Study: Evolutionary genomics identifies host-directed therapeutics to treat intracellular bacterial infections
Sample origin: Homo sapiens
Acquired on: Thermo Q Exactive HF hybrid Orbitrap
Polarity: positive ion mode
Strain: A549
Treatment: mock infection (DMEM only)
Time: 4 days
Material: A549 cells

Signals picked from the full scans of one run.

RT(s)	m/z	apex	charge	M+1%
354	1535.1046	1.8e6	-	-
354	831.6579	1.2e6	-	-
355	1438.1477	3.2e6	1	75
355	608.5250	2.5e6	-	-
355	797.5797	1.7e6	-	-
356	1566.2109	4.7e6	1	81
356	715.5475	1.5e6	-	-
356	863.6355	7.2e6	1	31
356	1507.1854	5.0e6	-	-
356	301.7981	3.7e6	-	-
356	744.2220	2.4e6	-	-
357	1540.2041	1.0e7	1	107
357	1519.1912	4.8e6	-	-
357	745.7427	2.0e6	1	76
357	1480.1647	1.9e6	1	92
357	1538.1762	5.0e6	-	-
357	1496.1868	3.3e6	-	-
357	720.2367	3.2e6	-	-
357	1263.8286	3.2e6	1	75
358	777.6088	4.8e6	-	-
358	721.6896	3.8e6	-	-
358	719.4770	2.2e6	-	-
358	1570.2100	1.9e6	1	104
358	782.5693	1.6e6	-	-
358	805.5771	1.8e6	-	-
358	843.5927	7.2e6	-	-
358	1438.1215	4.8e6	1	82
358	742.5720	2.8e6	-	-
358	720.9284	2.0e6	-	-
358	638.6553	2.0e6	-	-
358	721.2387	1.7e6	-	-
358	541.5391	1.5e6	-	-
360	1446.1276	9.2e6	1	90
360	1538.1505	4.1e6	-	-
360	540.5351	3.8e6	-	-
360	1508.1891	2.3e6	-	-
360	844.5975	1.1e6	-	-
360	1496.1214	6.0e6	1	110
360	1512.1335	2.7e6	-	-
360	1444.0734	2.5e6	-	-
360	586.5283	2.3e6	-	-
360	1520.1073	2.2e6	-	-
361	1522.1523	9.0e6	1	113
361	1547.2285	7.0e6	1	53
361	1502.0906	4.2e6	1	93
361	1470.0897	8.2e6	1	76
361	746.9622	5.8e6	1	45
361	327.0783	2.4e6	-	-
361	486.2982	2.1e6	-	-
361	1389.9944	1.5e6	-	-
362	1342.9256	7.0e6	1	122
362	585.5247	3.9e6	-	-
362	1561.2196	2.8e6	-	-
362	1527.1573	2.6e6	-	-
362	1452.0789	8.5e6	1	100
362	746.2343	6.6e6	2	56
362	1478.0917	4.8e6	1	91
362	747.7597	4.5e6	-	-
362	804.6600	2.8e6	-	-
362	752.3360	2.1e6	-	-
362	1495.1095	1.7e6	-	-
363	745.4323	5.0e6	1	67
363	746.2804	2.7e6	-	-
363	1565.1697	1.8e6	-	-
363	363.2895	1.1e6	-	-
363	746.9964	4.1e6	-	-
363	708.5121	3.1e6	-	-
363	373.0446	2.0e6	-	-
363	736.5433	3.7e6	1	39
363	1435.0643	2.2e6	1	87
364	768.5873	6.0e6	1	46
364	833.7092	2.5e6	-	-
364	746.9303	2.4e6	-	-
365	1505.1101	1.9e6	-	-
365	1549.1739	3.2e6	-	-
365	847.7261	2.1e6	-	-
365	934.6381	1.9e6	-	-
365	827.6665	5.8e6	1	62
365	714.5430	3.6e6	1	46
365	830.5898	1.9e6	-	-
365	774.0129	1.5e6	-	-
365	773.2200	1.4e6	-	-
366	782.5687	5.7e6	1	51
366	773.7074	3.9e6	-	-
366	1528.1837	3.1e6	-	-
366	706.5372	2.1e6	-	-
366	552.5352	1.2e6	-	-
366	1592.2278	1.1e6	-	-
366	1572.2351	3.2e6	1	102
366	608.5249	3.1e6	-	-
366	820.5833	3.0e6	-	-
366	1567.2143	3.0e6	-	-
366	1556.2228	1.5e6	1	88
367	354.2847	1.9e6	-	-
367	873.7429	1.4e6	-	-
367	676.5273	4.9e6	1	41
367	540.5353	3.2e6	1	36
367	348.2013	1.6e6	-	-
367	1504.1961	1.6e6	1	92
367	859.7256	1.5e6	-	-
